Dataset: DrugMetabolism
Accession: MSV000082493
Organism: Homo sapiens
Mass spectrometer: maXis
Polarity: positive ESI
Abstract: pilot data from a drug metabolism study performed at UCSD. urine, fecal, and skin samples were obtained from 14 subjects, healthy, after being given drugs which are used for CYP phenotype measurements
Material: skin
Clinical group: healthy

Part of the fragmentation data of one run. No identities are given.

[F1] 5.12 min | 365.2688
peak_mz & INTENSITY \\
89.0588 & 56 \\
121.0962 & 64 \\
125.1299 & 56 \\
151.0991 & 97 \\
152.0932 & 41 \\
188.1502 & 41 \\
213.1581 & 35 \\
243.1037 & 45 \\
257.2401 & 35 \\
265.1063 & 35 \\
267.0250 & 43 \\
280.2328 & 39 \\
318.2919 & 49 \\
333.2000 & 49 \\
338.2631 & 54 \\
344.9466 & 35 \\
345.2178 & 45 \\
347.2335 & 35 \\
348.3006 & 35 \\
349.1982 & 45 \\
363.2521 & 126 \\
365.2676 & 999 \\

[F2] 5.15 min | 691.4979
peak_mz & INTENSITY \\
177.1179 & 25 \\
219.2037 & 19 \\
240.1093 & 18 \\
243.1243 & 22 \\
250.7365 & 18 \\
281.2448 & 36 \\
347.2504 & 28 \\
351.2792 & 18 \\
366.2431 & 18 \\
389.2236 & 21 \\
411.2846 & 20 \\
415.4540 & 19 \\
425.3711 & 27 \\
435.2577 & 18 \\
479.1417 & 23 \\
510.4039 & 24 \\
530.3866 & 18 \\
687.4721 & 30 \\
688.4092 & 20 \\
688.4590 & 19 \\
689.4391 & 102 \\
691.4957 & 999 \\

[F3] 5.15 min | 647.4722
peak_mz & INTENSITY \\
135.1134 & 16 \\
149.0540 & 13 \\
191.1299 & 18 \\
203.1814 & 13 \\
231.1414 & 16 \\
239.1266 & 17 \\
290.1844 & 14 \\
303.2490 & 15 \\
337.1024 & 107 \\
338.1080 & 27 \\
386.7459 & 13 \\
483.7520 & 13 \\
541.4618 & 13 \\
621.4146 & 16 \\
630.4711 & 17 \\
644.4194 & 49 \\
644.4547 & 30 \\
644.8845 & 14 \\
645.4027 & 66 \\
645.4680 & 48 \\
645.8939 & 14 \\
647.4699 & 999 \\

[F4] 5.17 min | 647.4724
peak_mz & INTENSITY \\
118.0421 & 22 \\
184.0648 & 16 \\
217.1030 & 15 \\
224.1093 & 15 \\
231.2155 & 21 \\
243.2126 & 22 \\
263.1271 & 15 \\
337.1030 & 214 \\
337.2100 & 18 \\
350.2693 & 16 \\
409.3112 & 19 \\
439.3514 & 22 \\
457.3755 & 41 \\
471.3607 & 15 \\
545.3856 & 15 \\
557.3874 & 15 \\
610.4620 & 18 \\
620.3511 & 15 \\
644.3818 & 28 \\
644.4590 & 18 \\
645.4433 & 53 \\
647.4697 & 999 \\

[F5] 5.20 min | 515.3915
peak_mz & INTENSITY \\
139.0791 & 11 \\
141.0877 & 16 \\
163.1141 & 12 \\
168.0972 & 19 \\
193.0878 & 23 \\
193.1149 & 12 \\
197.0101 & 13 \\
202.1555 & 12 \\
219.2028 & 13 \\
229.1776 & 13 \\
245.2330 & 15 \\
299.0675 & 12 \\
305.2439 & 15 \\
337.1024 & 13 \\
361.2935 & 12 \\
475.2442 & 14 \\
495.3614 & 14 \\
501.3567 & 12 \\
512.3587 & 27 \\
513.2051 & 13 \\
513.3589 & 141 \\
515.3917 & 999 \\

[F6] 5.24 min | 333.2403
peak_mz & INTENSITY \\
97.0942 & 51 \\
104.0159 & 70 \\
109.0962 & 61 \\
111.1137 & 58 \\
119.0832 & 61 \\
149.0572 & 247 \\
164.1155 & 54 \\
191.1820 & 75 \\
201.1538 & 51 \\
212.2369 & 56 \\
239.2321 & 91 \\
240.2684 & 696 \\
241.2731 & 156 \\
244.1711 & 61 \\
253.1787 & 63 \\
258.8642 & 49 \\
308.8897 & 51 \\
313.9003 & 54 \\
314.2665 & 51 \\
314.3148 & 58 \\
315.2685 & 54 \\
333.2415 & 999 \\

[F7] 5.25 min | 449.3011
peak_mz & INTENSITY \\
81.0281 & 56 \\
125.0567 & 41 \\
125.0952 & 40 \\
133.0841 & 69 \\
137.0885 & 54 \\
175.1091 & 72 \\
177.1003 & 42 \\
207.0857 & 51 \\
219.2121 & 51 \\
235.2380 & 47 \\
239.1480 & 94 \\
287.2726 & 66 \\
311.2746 & 54 \\
329.3208 & 53 \\
369.2970 & 226 \\
370.3067 & 53 \\
393.3449 & 92 \\
405.2705 & 50 \\
413.3432 & 67 \\
429.3738 & 82 \\
447.3079 & 185 \\
449.3033 & 999 \\

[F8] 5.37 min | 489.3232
peak_mz & INTENSITY \\
102.0611 & 36 \\
133.0966 & 35 \\
161.1302 & 28 \\
195.1204 & 26 \\
201.1601 & 33 \\
227.1684 & 29 \\
232.1311 & 31 \\
282.1795 & 37 \\
299.2630 & 30 \\
378.2930 & 35 \\
413.3232 & 335 \\
429.3003 & 32 \\
449.3133 & 37 \\
455.3493 & 44 \\
471.3331 & 36 \\
475.3278 & 28 \\
478.3192 & 51 \\
478.8469 & 40 \\
486.3627 & 102 \\
487.3038 & 216 \\
487.3359 & 175 \\
489.3220 & 999 \\

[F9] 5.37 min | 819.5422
peak_mz & INTENSITY \\
293.2378 & 48 \\
363.2404 & 48 \\
365.1353 & 107 \\
405.3513 & 48 \\
413.3211 & 72 \\
423.2995 & 46 \\
447.2932 & 69 \\
450.3215 & 49 \\
475.3228 & 51 \\
478.3458 & 54 \\
479.3470 & 81 \\
493.3123 & 59 \\
500.7362 & 64 \\
509.2696 & 63 \\
515.2562 & 82 \\
815.4805 & 51 \\
815.5353 & 61 \\
816.5547 & 99 \\
816.5907 & 91 \\
817.4437 & 59 \\
817.5381 & 112 \\
819.5449 & 999 \\

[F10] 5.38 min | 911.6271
peak_mz & INTENSITY \\
89.0572 & 16 \\
95.0782 & 21 \\
111.0791 & 20 \\
263.1234 & 17 \\
323.9588 & 19 \\
466.3453 & 69 \\
468.3618 & 18 \\
481.2719 & 24 \\
487.3137 & 22 \\
515.2719 & 17 \\
545.2610 & 19 \\
585.4399 & 27 \\
586.4513 & 21 \\
589.3040 & 20 \\
733.4919 & 18 \\
907.5906 & 36 \\
907.6849 & 17 \\
908.6145 & 37 \\
908.6576 & 31 \\
909.5383 & 38 \\
909.6061 & 38 \\
911.6231 & 999 \\

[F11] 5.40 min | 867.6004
peak_mz & INTENSITY \\
110.0691 & 11 \\
131.0721 & 11 \\
161.1074 & 10 \\
211.2410 & 10 \\
279.2325 & 11 \\
313.1745 & 11 \\
396.7065 & 10 \\
515.2975 & 10 \\
551.3205 & 68 \\
552.3226 & 34 \\
553.3160 & 12 \\
566.2016 & 11 \\
799.6825 & 13 \\
802.6332 & 12 \\
863.5515 & 32 \\
863.6375 & 28 \\
864.4348 & 10 \\
864.6013 & 22 \\
865.3897 & 13 \\
865.4497 & 10 \\
865.5219 & 11 \\
867.6022 & 999 \\

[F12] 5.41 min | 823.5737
peak_mz & INTENSITY \\
202.1250 & 5 \\
273.1773 & 6 \\
365.1381 & 7 \\
366.1265 & 6 \\
406.2445 & 5 \\
495.3499 & 6 \\
496.3216 & 8 \\
497.3562 & 8 \\
501.2701 & 7 \\
503.3598 & 7 \\
504.3792 & 7 \\
619.8652 & 7 \\
673.4824 & 7 \\
802.5944 & 6 \\
819.4798 & 6 \\
819.5262 & 11 \\
819.5769 & 17 \\
820.5199 & 11 \\
820.5851 & 12 \\
820.6320 & 9 \\
821.5383 & 16 \\
823.5735 & 999 \\

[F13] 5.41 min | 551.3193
peak_mz & INTENSITY \\
89.0533 & 39 \\
191.0968 & 18 \\
225.0430 & 22 \\
239.1757 & 19 \\
268.1177 & 20 \\
270.1445 & 19 \\
273.0964 & 19 \\
328.2360 & 19 \\
371.1083 & 25 \\
449.2530 & 28 \\
451.2694 & 39 \\
451.3517 & 19 \\
452.2721 & 30 \\
475.2749 & 24 \\
477.2512 & 49 \\
495.1555 & 19 \\
509.3190 & 19 \\
548.3641 & 38 \\
548.4031 & 21 \\
549.3008 & 85 \\
549.3668 & 126 \\
551.3190 & 999 \\

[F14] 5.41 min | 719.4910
peak_mz & INTENSITY \\
133.0834 & 59 \\
205.1156 & 35 \\
215.1461 & 29 \\
244.1686 & 30 \\
301.1031 & 34 \\
389.2504 & 30 \\
431.2253 & 33 \\
435.2476 & 29 \\
449.1812 & 31 \\
466.8069 & 67 \\
479.3473 & 29 \\
630.3524 & 32 \\
716.3903 & 72 \\
716.4586 & 218 \\
716.5162 & 65 \\
716.9613 & 179 \\
717.4020 & 59 \\
717.4655 & 150 \\
717.5011 & 198 \\
717.6152 & 37 \\
717.9507 & 32 \\
719.4897 & 999 \\

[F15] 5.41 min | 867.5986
peak_mz & INTENSITY \\
202.1490 & 81 \\
205.0945 & 98 \\
341.3024 & 91 \\
367.1731 & 98 \\
409.2419 & 104 \\
457.1261 & 85 \\
522.3588 & 91 \\
540.2178 & 98 \\
549.2757 & 88 \\
551.3223 & 153 \\
552.3333 & 94 \\
780.0235 & 94 \\
780.5592 & 88 \\
803.5854 & 98 \\
848.3328 & 88 \\
863.5471 & 166 \\
863.6013 & 244 \\
864.1954 & 111 \\
864.5212 & 146 \\
864.5669 & 195 \\
865.5773 & 260 \\
867.6004 & 999 \\

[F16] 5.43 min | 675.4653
peak_mz & INTENSITY \\
212.1280 & 35 \\
217.0967 & 40 \\
283.2639 & 59 \\
305.3019 & 31 \\
309.2085 & 31 \\
313.2484 & 37 \\
337.1065 & 129 \\
347.2563 & 193 \\
348.2673 & 66 \\
365.1384 & 205 \\
366.1389 & 63 \\
593.0807 & 42 \\
602.4246 & 41 \\
617.4858 & 31 \\
655.5715 & 37 \\
671.4570 & 36 \\
672.4415 & 115 \\
672.5233 & 112 \\
672.9338 & 55 \\
673.3827 & 40 \\
673.4636 & 263 \\
675.4653 & 999 \\

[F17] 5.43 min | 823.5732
peak_mz & INTENSITY \\
117.0829 & 60 \\
231.1886 & 93 \\
261.2233 & 60 \\
322.3537 & 66 \\
337.1115 & 72 \\
365.1552 & 91 \\
366.1523 & 85 \\
369.0099 & 66 \\
468.3499 & 81 \\
481.3121 & 60 \\
492.3534 & 60 \\
509.3392 & 139 \\
757.5007 & 68 \\
782.5661 & 66 \\
819.5153 & 70 \\
819.5784 & 203 \\
820.5336 & 130 \\
820.5817 & 165 \\
821.5089 & 134 \\
821.5569 & 161 \\
821.6016 & 114 \\
823.5760 & 999 \\

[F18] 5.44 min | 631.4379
peak_mz & INTENSITY \\
97.0678 & 42 \\
103.0754 & 39 \\
117.0859 & 49 \\
169.0833 & 37 \\
175.1337 & 45 \\
177.1366 & 41 \\
179.1746 & 41 \\
187.1131 & 50 \\
283.2624 & 66 \\
285.2535 & 39 \\
299.2575 & 51 \\
301.0775 & 39 \\
317.1695 & 46 \\
371.1000 & 76 \\
399.1823 & 42 \\
572.2819 & 43 \\
628.4169 & 155 \\
628.8840 & 42 \\
628.9252 & 42 \\
629.3295 & 58 \\
629.4487 & 268 \\
631.4399 & 999 \\

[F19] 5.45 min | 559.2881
peak_mz & INTENSITY \\
207.0979 & 5 \\
207.1336 & 14 \\
227.1567 & 5 \\
236.9596 & 5 \\
239.0875 & 7 \\
310.0744 & 5 \\
439.3399 & 17 \\
479.3307 & 9 \\
556.3834 & 7 \\
556.4399 & 8 \\
557.3779 & 13 \\
557.4387 & 5 \\
559.2880 & 999 \\

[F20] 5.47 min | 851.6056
peak_mz & INTENSITY \\
154.0508 & 6 \\
163.0807 & 7 \\
173.1540 & 7 \\
174.1518 & 5 \\
206.1449 & 6 \\
363.0569 & 6 \\
495.0881 & 7 \\
575.3580 & 7 \\
578.7637 & 6 \\
746.4093 & 5 \\
773.4286 & 5 \\
778.2438 & 7 \\
794.0899 & 5 \\
847.5760 & 8 \\
847.6470 & 16 \\
847.9752 & 6 \\
848.5070 & 6 \\
848.9638 & 5 \\
849.3789 & 5 \\
849.5853 & 15 \\
850.0160 & 7 \\
851.6050 & 999 \\

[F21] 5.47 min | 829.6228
peak_mz & INTENSITY \\
101.0676 & 46 \\
115.1081 & 530 \\
117.0864 & 131 \\
173.1513 & 999 \\
174.1543 & 154 \\
175.1298 & 94 \\
231.1931 & 348 \\
232.1989 & 140 \\
233.1747 & 87 \\
267.2269 & 46 \\
289.2354 & 143 \\
290.2423 & 80 \\
291.2136 & 101 \\
347.2849 & 73 \\
365.1504 & 75 \\
405.3203 & 104 \\
411.2493 & 46 \\
826.5905 & 67 \\
827.5099 & 109 \\
827.5591 & 129 \\
827.6348 & 51 \\
829.6156 & 94 \\

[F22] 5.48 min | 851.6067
peak_mz & INTENSITY \\
117.0865 & 6 \\
173.1551 & 19 \\
188.0998 & 6 \\
309.2951 & 6 \\
337.1030 & 8 \\
339.1830 & 7 \\
422.3002 & 7 \\
451.3183 & 10 \\
463.3160 & 10 \\
475.3356 & 6 \\
589.4796 & 7 \\
681.8732 & 7 \\
789.4927 & 8 \\
847.5003 & 7 \\
847.5812 & 11 \\
847.6714 & 6 \\
848.0855 & 7 \\
848.5251 & 6 \\
849.4178 & 6 \\
849.5689 & 13 \\
849.7820 & 7 \\
851.6048 & 999 \\

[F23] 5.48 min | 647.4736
peak_mz & INTENSITY \\
137.1056 & 30 \\
175.1285 & 24 \\
217.1010 & 36 \\
225.0331 & 21 \\
231.1354 & 20 \\
247.2314 & 20 \\
249.1813 & 44 \\
254.9729 & 28 \\
268.1624 & 23 \\
273.1783 & 24 \\
291.2185 & 27 \\
309.2882 & 27 \\
337.1026 & 258 \\
401.3541 & 22 \\
470.3759 & 20 \\
629.4269 & 30 \\
644.4474 & 59 \\
644.5853 & 23 \\
645.3940 & 39 \\
645.4367 & 86 \\
645.9135 & 36 \\
647.4697 & 999 \\

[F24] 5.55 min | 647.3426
peak_mz & INTENSITY \\
101.0901 & 11 \\
117.0887 & 15 \\
233.1765 & 17 \\
265.1025 & 9 \\
277.1026 & 11 \\
278.1189 & 7 \\
309.1589 & 7 \\
309.2224 & 9 \\
329.3153 & 9 \\
337.1062 & 90 \\
338.1177 & 12 \\
365.1570 & 8 \\
479.3518 & 9 \\
527.3959 & 23 \\
528.4023 & 7 \\
567.4423 & 13 \\
568.4453 & 26 \\
590.4211 & 9 \\
626.4373 & 8 \\
644.4442 & 12 \\
645.4537 & 82 \\
647.3417 & 999 \\

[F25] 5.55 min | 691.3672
peak_mz & INTENSITY \\
123.0386 & 12 \\
174.0850 & 18 \\
207.0984 & 14 \\
265.1012 & 16 \\
283.1139 & 17 \\
335.2221 & 12 \\
365.1357 & 19 \\
365.3325 & 16 \\
425.3738 & 14 \\
443.3246 & 12 \\
526.4319 & 12 \\
571.4199 & 43 \\
572.4233 & 39 \\
611.4626 & 13 \\
687.4677 & 23 \\
687.4930 & 26 \\
688.5001 & 48 \\
689.3383 & 27 \\
689.4587 & 52 \\
689.4920 & 44 \\
689.5908 & 12 \\
691.3663 & 999 \\

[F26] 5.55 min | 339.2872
peak_mz & INTENSITY \\
337.1043 & 999 \\
339.2874 & 189 \\

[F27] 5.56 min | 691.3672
peak_mz & INTENSITY \\
133.0845 & 12 \\
175.1306 & 8 \\
337.1035 & 14 \\
365.1405 & 9 \\
385.2379 & 9 \\
391.2757 & 9 \\
571.4115 & 31 \\
572.4118 & 16 \\
589.4167 & 9 \\
611.4742 & 24 \\
612.4675 & 16 \\
656.4283 & 12 \\
687.4496 & 12 \\
687.4945 & 11 \\
687.5336 & 10 \\
688.4796 & 43 \\
688.6227 & 11 \\
689.3886 & 23 \\
689.4271 & 19 \\
689.4767 & 31 \\
689.5256 & 26 \\
691.3678 & 999 \\

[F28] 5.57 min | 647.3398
peak_mz & INTENSITY \\
88.0487 & 18 \\
115.9604 & 19 \\
117.0894 & 25 \\
189.1099 & 17 \\
216.1704 & 17 \\
221.1233 & 17 \\
291.2171 & 16 \\
293.1727 & 21 \\
305.1609 & 19 \\
337.1063 & 140 \\
339.2007 & 16 \\
339.2839 & 20 \\
468.1723 & 17 \\
527.3961 & 47 \\
567.4150 & 16 \\
567.4488 & 24 \\
601.3566 & 20 \\
643.4719 & 28 \\
644.4601 & 40 \\
644.5969 & 21 \\
645.4630 & 69 \\
647.3439 & 999 \\

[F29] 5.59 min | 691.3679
peak_mz & INTENSITY \\
113.0926 & 16 \\
138.0611 & 16 \\
158.0969 & 20 \\
159.1360 & 20 \\
195.1542 & 16 \\
198.9988 & 18 \\
248.1818 & 21 \\
311.3015 & 17 \\
337.1037 & 27 \\
376.2670 & 17 \\
378.3292 & 27 \\
385.2487 & 20 \\
445.3779 & 18 \\
524.4390 & 27 \\
571.4175 & 34 \\
612.4658 & 20 \\
658.1923 & 16 \\
687.4825 & 31 \\
688.4979 & 46 \\
689.4611 & 85 \\
689.4968 & 68 \\
691.3702 & 999 \\

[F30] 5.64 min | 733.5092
peak_mz & INTENSITY \\
117.0881 & 51 \\
151.1159 & 35 \\
173.0817 & 41 \\
255.2242 & 28 \\
283.2632 & 36 \\
284.2645 & 44 \\
366.1359 & 40 \\
385.2270 & 30 \\
411.3755 & 36 \\
571.4879 & 33 \\
633.4618 & 44 \\
645.3839 & 36 \\
654.7692 & 32 \\
729.3393 & 33 \\
729.4752 & 28 \\
729.5440 & 45 \\
729.9562 & 43 \\
730.4547 & 61 \\
730.5513 & 32 \\
731.4263 & 83 \\
731.5000 & 180 \\
733.5105 & 999 \\

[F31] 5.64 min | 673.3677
peak_mz & INTENSITY \\
214.9852 & 55 \\
219.1662 & 52 \\
234.1345 & 54 \\
249.2176 & 54 \\
311.2869 & 55 \\
339.2314 & 102 \\
357.2557 & 54 \\
366.1537 & 64 \\
408.1993 & 64 \\
496.2750 & 75 \\
507.4113 & 179 \\
508.4212 & 57 \\
595.8195 & 54 \\
655.5138 & 55 \\
669.5383 & 75 \\
670.0873 & 57 \\
670.4602 & 999 \\
670.5271 & 584 \\
670.9556 & 715 \\
671.4671 & 449 \\
671.5212 & 338 \\
673.3724 & 481 \\

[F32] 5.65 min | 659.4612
peak_mz & INTENSITY \\
81.0276 & 238 \\
89.0549 & 190 \\
117.0875 & 315 \\
175.1346 & 244 \\
186.1213 & 725 \\
187.1241 & 238 \\
215.1586 & 387 \\
228.8088 & 262 \\
244.1655 & 274 \\
302.2063 & 226 \\
323.0768 & 268 \\
331.2055 & 232 \\
447.2894 & 345 \\
537.3357 & 202 \\
563.3658 & 256 \\
615.3237 & 220 \\
639.5055 & 196 \\
640.5074 & 256 \\
642.4498 & 196 \\
656.3957 & 297 \\
656.4740 & 518 \\
657.4938 & 999 \\

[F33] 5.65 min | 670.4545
peak_mz & INTENSITY \\
121.0964 & 38 \\
180.0067 & 48 \\
191.0994 & 55 \\
219.7932 & 39 \\
283.2647 & 56 \\
307.1623 & 39 \\
312.2672 & 52 \\
338.0939 & 42 \\
339.2218 & 57 \\
365.1389 & 81 \\
385.2358 & 123 \\
387.2501 & 49 \\
447.2968 & 51 \\
507.4300 & 112 \\
621.4187 & 39 \\
667.1204 & 52 \\
667.4496 & 155 \\
667.8003 & 165 \\
668.1200 & 113 \\
668.4700 & 155 \\
668.8037 & 57 \\
670.4549 & 999 \\

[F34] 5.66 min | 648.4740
peak_mz & INTENSITY \\
101.0927 & 134 \\
108.0829 & 172 \\
115.0744 & 218 \\
117.0887 & 465 \\
137.1037 & 285 \\
166.1257 & 203 \\
175.1331 & 411 \\
193.0857 & 85 \\
195.1008 & 82 \\
204.1554 & 236 \\
215.1606 & 151 \\
224.1701 & 85 \\
233.1198 & 87 \\
233.1721 & 229 \\
254.1866 & 85 \\
291.2180 & 123 \\
337.1043 & 999 \\
349.2635 & 85 \\
644.9488 & 108 \\
645.3839 & 105 \\
645.4545 & 254 \\
646.3804 & 185 \\

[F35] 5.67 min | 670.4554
peak_mz & INTENSITY \\
117.0903 & 71 \\
215.0129 & 37 \\
233.1849 & 37 \\
291.1894 & 42 \\
330.2116 & 35 \\
331.2204 & 33 \\
339.2283 & 81 \\
340.2303 & 76 \\
365.1409 & 39 \\
370.8220 & 55 \\
401.2161 & 35 \\
507.4180 & 90 \\
508.4251 & 39 \\
642.5678 & 34 \\
651.5168 & 44 \\
667.1479 & 40 \\
667.4559 & 122 \\
667.7917 & 72 \\
668.1169 & 152 \\
668.4601 & 77 \\
668.4976 & 67 \\
670.4580 & 999 \\

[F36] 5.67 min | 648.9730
peak_mz & INTENSITY \\
99.0745 & 59 \\
101.0896 & 80 \\
117.0878 & 293 \\
137.1030 & 149 \\
166.1257 & 128 \\
173.1219 & 85 \\
175.1315 & 199 \\
204.1468 & 75 \\
231.1599 & 51 \\
233.1746 & 210 \\
262.1938 & 59 \\
291.2173 & 60 \\
292.2020 & 51 \\
337.1082 & 999 \\
338.1032 & 50 \\
349.2470 & 65 \\
367.2715 & 80 \\
425.3170 & 69 \\
645.4492 & 165 \\
646.4515 & 134 \\
647.3353 & 49 \\
647.4293 & 60 \\

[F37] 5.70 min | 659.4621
peak_mz & INTENSITY \\
81.0270 & 426 \\
101.0909 & 344 \\
117.0874 & 999 \\
157.1004 & 374 \\
157.1210 & 181 \\
175.1285 & 326 \\
186.1207 & 247 \\
214.1383 & 245 \\
215.1431 & 471 \\
233.1692 & 199 \\
244.1668 & 516 \\
255.1647 & 184 \\
273.1890 & 299 \\
273.6942 & 157 \\
331.2047 & 172 \\
371.2377 & 151 \\
389.2513 & 420 \\
409.2637 & 196 \\
505.3382 & 220 \\
563.3681 & 157 \\
656.4164 & 241 \\
657.4794 & 528 \\

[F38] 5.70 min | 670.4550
peak_mz & INTENSITY \\
129.0708 & 40 \\
145.1275 & 35 \\
316.2009 & 37 \\
339.2302 & 103 \\
340.2271 & 38 \\
364.1394 & 33 \\
415.2352 & 51 \\
429.0909 & 33 \\
504.3763 & 35 \\
505.3359 & 56 \\
507.4133 & 147 \\
508.4209 & 38 \\
653.4988 & 78 \\
667.1035 & 53 \\
667.3709 & 35 \\
667.4552 & 328 \\
667.5168 & 61 \\
667.7860 & 282 \\
668.1187 & 175 \\
668.4377 & 87 \\
668.5198 & 61 \\
670.4561 & 999 \\

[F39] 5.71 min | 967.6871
peak_mz & INTENSITY \\
101.0922 & 9 \\
108.0830 & 12 \\
133.0880 & 6 \\
157.1261 & 9 \\
173.1492 & 6 \\
175.1291 & 7 \\
177.1048 & 7 \\
233.1725 & 9 \\
319.1347 & 8 \\
419.3109 & 9 \\
482.3703 & 10 \\
483.3563 & 6 \\
505.3518 & 7 \\
875.1074 & 6 \\
893.5456 & 7 \\
952.0986 & 6 \\
963.7254 & 16 \\
964.6619 & 9 \\
964.7244 & 6 \\
965.6323 & 6 \\
965.6746 & 6 \\
967.6893 & 999 \\

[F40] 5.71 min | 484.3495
peak_mz & INTENSITY \\
81.0249 & 480 \\
95.0462 & 279 \\
101.0884 & 208 \\
115.1094 & 584 \\
117.0864 & 376 \\
163.0815 & 292 \\
167.1208 & 234 \\
173.1514 & 999 \\
185.1315 & 422 \\
209.1198 & 240 \\
213.0095 & 201 \\
214.1529 & 428 \\
221.1345 & 195 \\
231.1917 & 383 \\
286.2968 & 240 \\
355.2454 & 227 \\
429.2911 & 350 \\
468.3979 & 208 \\
481.2757 & 279 \\
481.3678 & 467 \\
481.4243 & 240 \\
482.3621 & 493 \\

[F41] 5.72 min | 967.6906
peak_mz & INTENSITY \\
117.0864 & 6 \\
175.1324 & 7 \\
233.1728 & 10 \\
291.2162 & 8 \\
962.7203 & 5 \\
963.7446 & 18 \\
964.7618 & 10 \\
965.6890 & 9 \\
967.6891 & 999 \\

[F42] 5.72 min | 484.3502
peak_mz & INTENSITY \\
81.0290 & 334 \\
97.1013 & 107 \\
99.0775 & 151 \\
115.0718 & 113 \\
115.1083 & 422 \\
117.0873 & 148 \\
118.0933 & 91 \\
155.0362 & 88 \\
173.1520 & 999 \\
175.1372 & 129 \\
181.1218 & 101 \\
185.1357 & 454 \\
214.1540 & 158 \\
231.1966 & 132 \\
301.2056 & 88 \\
313.2673 & 142 \\
455.3371 & 107 \\
464.8001 & 107 \\
481.2267 & 98 \\
481.3614 & 158 \\
482.3567 & 164 \\
482.3866 & 167 \\

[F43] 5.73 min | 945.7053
peak_mz & INTENSITY \\
101.0910 & 100 \\
115.1083 & 414 \\
116.1134 & 67 \\
117.0878 & 160 \\
159.1395 & 63 \\
173.1526 & 999 \\
174.1572 & 120 \\
175.1322 & 119 \\
231.1962 & 504 \\
232.1974 & 46 \\
289.2365 & 151 \\
307.2507 & 40 \\
347.2845 & 67 \\
405.3233 & 93 \\
483.3619 & 54 \\
942.6243 & 46 \\
943.6277 & 74 \\
945.6918 & 79 \\

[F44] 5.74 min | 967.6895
peak_mz & INTENSITY \\
117.0886 & 14 \\
173.1485 & 6 \\
175.1301 & 17 \\
204.1521 & 5 \\
233.1750 & 6 \\
291.2224 & 6 \\
459.3210 & 5 \\
963.6290 & 6 \\
963.7303 & 19 \\
964.7247 & 8 \\
967.6890 & 999 \\

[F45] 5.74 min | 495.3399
peak_mz & INTENSITY \\
81.0654 & 19 \\
83.0791 & 19 \\
101.0593 & 16 \\
115.1080 & 26 \\
121.0989 & 14 \\
123.0746 & 18 \\
139.0701 & 14 \\
180.9797 & 19 \\
224.0952 & 17 \\
227.1314 & 16 \\
243.0529 & 21 \\
271.0523 & 17 \\
395.2925 & 15 \\
447.3640 & 16 \\
466.9126 & 16 \\
475.3705 & 15 \\
476.3952 & 16 \\
476.6595 & 18 \\
489.7936 & 17 \\
493.3470 & 53 \\
493.3868 & 32 \\
495.3406 & 999 \\

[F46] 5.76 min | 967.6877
peak_mz & INTENSITY \\
117.0856 & 21 \\
137.1061 & 10 \\
157.1210 & 12 \\
159.1369 & 9 \\
166.1210 & 23 \\
175.1322 & 34 \\
231.1539 & 9 \\
233.1755 & 39 \\
262.1918 & 13 \\
291.2171 & 25 \\
355.0741 & 9 \\
379.2784 & 9 \\
407.8030 & 12 \\
436.8376 & 8 \\
524.3923 & 11 \\
889.6899 & 8 \\
909.7640 & 8 \\
963.7285 & 20 \\
964.6528 & 10 \\
965.6274 & 21 \\
965.6786 & 12 \\
967.6873 & 999 \\

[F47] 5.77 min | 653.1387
peak_mz & INTENSITY \\
81.0235 & 49 \\
87.0401 & 40 \\
99.0769 & 72 \\
108.0832 & 80 \\
137.1040 & 51 \\
166.1243 & 93 \\
175.1379 & 66 \\
186.1265 & 57 \\
215.1474 & 100 \\
233.1803 & 57 \\
244.1653 & 50 \\
245.1352 & 43 \\
291.2103 & 41 \\
311.2982 & 41 \\
337.1051 & 999 \\
337.2354 & 47 \\
338.1060 & 120 \\
485.3581 & 67 \\
505.3410 & 47 \\
649.4239 & 43 \\
651.3564 & 68 \\
651.4454 & 52 \\

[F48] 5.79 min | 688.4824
peak_mz & INTENSITY \\
81.0261 & 141 \\
115.0708 & 151 \\
117.0886 & 581 \\
175.1346 & 261 \\
186.1241 & 999 \\
215.1054 & 122 \\
215.1437 & 506 \\
216.1425 & 135 \\
233.1777 & 226 \\
234.1788 & 141 \\
235.1590 & 138 \\
244.1683 & 264 \\
273.1885 & 317 \\
355.0717 & 182 \\
389.2549 & 245 \\
429.2854 & 157 \\
447.2969 & 160 \\
505.3387 & 135 \\
685.4350 & 311 \\
685.4809 & 280 \\
686.4058 & 141 \\
686.4973 & 163 \\

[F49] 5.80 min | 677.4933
peak_mz & INTENSITY \\
99.0765 & 255 \\
108.0827 & 482 \\
115.0723 & 176 \\
117.0876 & 292 \\
137.1039 & 359 \\
166.1280 & 129 \\
175.1328 & 856 \\
195.1583 & 131 \\
204.1527 & 257 \\
233.1772 & 440 \\
245.1934 & 129 \\
262.1960 & 247 \\
291.2142 & 143 \\
320.2369 & 163 \\
337.1056 & 559 \\
338.1061 & 274 \\
365.1354 & 999 \\
366.1456 & 153 \\
407.3058 & 119 \\
674.5474 & 210 \\
675.4827 & 151 \\
677.4898 & 180 \\

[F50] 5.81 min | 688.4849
peak_mz & INTENSITY \\
81.0268 & 201 \\
99.0766 & 175 \\
108.0834 & 88 \\
117.0874 & 500 \\
157.0997 & 186 \\
157.1200 & 125 \\
175.1298 & 333 \\
186.1246 & 383 \\
215.1430 & 296 \\
233.1750 & 93 \\
244.1634 & 181 \\
273.1898 & 181 \\
302.2038 & 193 \\
302.7090 & 135 \\
389.2459 & 120 \\
447.2918 & 145 \\
505.3365 & 115 \\
563.3591 & 113 \\
621.4147 & 120 \\
685.4770 & 130 \\
686.4457 & 999 \\
686.9529 & 632 \\

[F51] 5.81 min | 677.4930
peak_mz & INTENSITY \\
99.0792 & 166 \\
101.0969 & 112 \\
108.0837 & 364 \\
115.0713 & 198 \\
117.0885 & 435 \\
137.1056 & 190 \\
166.1242 & 273 \\
175.1325 & 710 \\
204.1517 & 248 \\
216.1820 & 84 \\
233.1738 & 230 \\
262.1964 & 222 \\
291.2200 & 93 \\
337.1046 & 613 \\
338.1091 & 125 \\
365.1371 & 999 \\
366.1437 & 230 \\
367.2671 & 106 \\
507.3772 & 82 \\
581.4409 & 103 \\
674.4980 & 92 \\
675.4556 & 112 \\

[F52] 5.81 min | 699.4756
peak_mz & INTENSITY \\
157.0977 & 20 \\
176.1351 & 16 \\
188.1013 & 18 \\
209.0843 & 20 \\
215.1409 & 24 \\
227.1246 & 17 \\
234.1774 & 21 \\
267.0839 & 18 \\
325.1722 & 23 \\
337.1087 & 53 \\
371.1090 & 18 \\
383.1559 & 18 \\
398.7830 & 20 \\
621.4254 & 19 \\
662.6358 & 17 \\
692.3909 & 17 \\
695.5815 & 19 \\
696.5864 & 16 \\
696.6353 & 17 \\
697.2975 & 17 \\
697.5005 & 43 \\
699.4764 & 999 \\

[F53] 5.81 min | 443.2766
peak_mz & INTENSITY \\
151.1558 & 46 \\
189.1625 & 50 \\
242.2073 & 43 \\
441.3739 & 999 \\
443.2777 & 450 \\

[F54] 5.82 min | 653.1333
peak_mz & INTENSITY \\
81.0267 & 59 \\
101.0555 & 47 \\
108.0806 & 73 \\
115.0742 & 93 \\
117.0845 & 84 \\
137.1020 & 55 \\
166.1254 & 105 \\
175.1309 & 95 \\
186.1216 & 62 \\
215.1497 & 92 \\
233.1756 & 72 \\
244.1686 & 47 \\
273.1953 & 54 \\
279.2014 & 46 \\
337.1049 & 999 \\
338.1133 & 205 \\
349.2579 & 93 \\
407.2999 & 42 \\
427.2980 & 52 \\
447.2995 & 51 \\
505.3364 & 48 \\
651.4561 & 93 \\

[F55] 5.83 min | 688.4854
peak_mz & INTENSITY \\
81.0271 & 264 \\
117.0832 & 244 \\
157.1036 & 372 \\
185.1152 & 405 \\
186.1231 & 733 \\
214.1347 & 380 \\
215.1467 & 239 \\
244.1669 & 266 \\
255.1542 & 211 \\
272.1751 & 197 \\
273.1871 & 508 \\
291.2154 & 266 \\
302.2093 & 319 \\
313.2033 & 258 \\
389.2533 & 189 \\
445.2681 & 183 \\
447.2956 & 258 \\
563.3860 & 197 \\
685.4333 & 225 \\
685.4863 & 236 \\
686.4510 & 999 \\
686.9500 & 544 \\

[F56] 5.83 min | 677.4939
peak_mz & INTENSITY \\
99.0702 & 108 \\
101.0928 & 112 \\
108.0826 & 417 \\
115.0717 & 281 \\
117.0897 & 317 \\
118.0870 & 128 \\
137.1048 & 189 \\
157.1184 & 132 \\
166.1219 & 223 \\
175.1304 & 491 \\
204.1540 & 345 \\
233.1738 & 341 \\
250.1507 & 102 \\
262.2001 & 183 \\
291.2198 & 162 \\
337.1057 & 630 \\
338.1057 & 134 \\
365.1376 & 999 \\
366.1391 & 146 \\
367.2602 & 100 \\
675.3095 & 98 \\
675.4727 & 159 \\

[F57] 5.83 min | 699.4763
peak_mz & INTENSITY \\
85.0629 & 34 \\
117.0865 & 34 \\
157.0998 & 26 \\
178.1275 & 27 \\
186.1206 & 24 \\
229.1338 & 28 \\
291.2151 & 32 \\
327.3203 & 23 \\
335.2761 & 24 \\
357.1957 & 27 \\
369.2525 & 23 \\
541.4074 & 34 \\
598.0979 & 34 \\
599.2598 & 22 \\
621.3951 & 26 \\
661.4357 & 33 \\
683.2761 & 26 \\
696.4542 & 33 \\
696.6171 & 30 \\
696.9717 & 22 \\
697.4833 & 58 \\
699.4797 & 999 \\

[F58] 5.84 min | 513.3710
peak_mz & INTENSITY \\
81.0264 & 501 \\
99.0350 & 119 \\
101.0911 & 232 \\
115.1099 & 562 \\
117.0871 & 422 \\
173.0806 & 140 \\
173.1517 & 999 \\
174.1637 & 226 \\
178.9756 & 110 \\
185.1314 & 296 \\
214.1537 & 284 \\
231.1956 & 562 \\
233.1693 & 110 \\
273.1741 & 153 \\
311.2192 & 241 \\
371.2424 & 125 \\
389.2500 & 131 \\
427.3065 & 110 \\
429.2854 & 116 \\
503.3764 & 189 \\
511.3880 & 281 \\
513.3709 & 183 \\

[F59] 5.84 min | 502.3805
peak_mz & INTENSITY \\
99.0737 & 86 \\
109.0737 & 62 \\
115.0696 & 84 \\
115.1084 & 459 \\
116.1120 & 123 \\
117.0872 & 999 \\
118.0921 & 131 \\
135.0976 & 105 \\
137.1030 & 77 \\
173.1538 & 439 \\
174.1355 & 71 \\
175.1318 & 317 \\
176.1415 & 86 \\
197.0300 & 67 \\
208.1383 & 73 \\
233.1778 & 276 \\
291.2205 & 129 \\
462.3070 & 65 \\
465.3326 & 65 \\
466.3890 & 67 \\
499.3850 & 138 \\
500.3959 & 125 \\

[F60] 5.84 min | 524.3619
peak_mz & INTENSITY \\
81.0256 & 14 \\
83.0802 & 8 \\
115.1064 & 19 \\
115.1228 & 14 \\
117.0894 & 8 \\
139.0295 & 9 \\
149.0494 & 8 \\
270.3145 & 11 \\
271.1243 & 8 \\
311.2974 & 15 \\
429.2628 & 8 \\
450.4040 & 11 \\
504.4578 & 9 \\
507.4177 & 9 \\
517.7904 & 8 \\
520.0938 & 9 \\
521.3843 & 15 \\
522.3489 & 11 \\
522.4182 & 16 \\
522.5292 & 10 \\
522.5989 & 132 \\
524.3625 & 999 \\

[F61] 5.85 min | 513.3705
peak_mz & INTENSITY \\
81.0264 & 336 \\
115.1076 & 649 \\
116.1129 & 88 \\
117.0884 & 327 \\
173.1121 & 62 \\
173.1530 & 999 \\
174.1513 & 77 \\
175.1308 & 173 \\
185.1353 & 362 \\
186.1398 & 64 \\
214.1556 & 410 \\
231.1932 & 257 \\
232.2006 & 98 \\
233.1767 & 85 \\
243.1783 & 79 \\
289.2368 & 72 \\
311.2179 & 68 \\
313.2162 & 69 \\
369.2589 & 101 \\
429.2865 & 150 \\
503.3512 & 68 \\
511.3850 & 68 \\

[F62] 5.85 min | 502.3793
peak_mz & INTENSITY \\
81.0609 & 47 \\
101.0915 & 42 \\
115.0728 & 114 \\
115.1089 & 195 \\
117.0882 & 999 \\
145.1200 & 40 \\
173.1531 & 315 \\
174.1478 & 41 \\
175.1321 & 485 \\
177.1393 & 57 \\
233.0987 & 51 \\
233.1725 & 321 \\
261.1226 & 40 \\
291.2207 & 47 \\
337.1104 & 42 \\
338.1121 & 55 \\
407.3807 & 42 \\
499.3336 & 101 \\
499.3941 & 102 \\
500.3451 & 61 \\
500.3986 & 63 \\

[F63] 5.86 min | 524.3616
peak_mz & INTENSITY \\
115.1138 & 6 \\
117.0866 & 7 \\
173.1471 & 6 \\
174.1515 & 6 \\
207.1149 & 6 \\
214.1486 & 7 \\
255.0952 & 6 \\
277.2131 & 9 \\
327.2165 & 10 \\
330.2334 & 6 \\
358.1632 & 6 \\
362.7661 & 6 \\
383.3127 & 14 \\
481.3762 & 9 \\
506.3989 & 6 \\
507.4057 & 7 \\
513.8806 & 6 \\
521.3855 & 15 \\
522.3729 & 13 \\
522.4825 & 7 \\
522.5998 & 100 \\
524.3605 & 999 \\
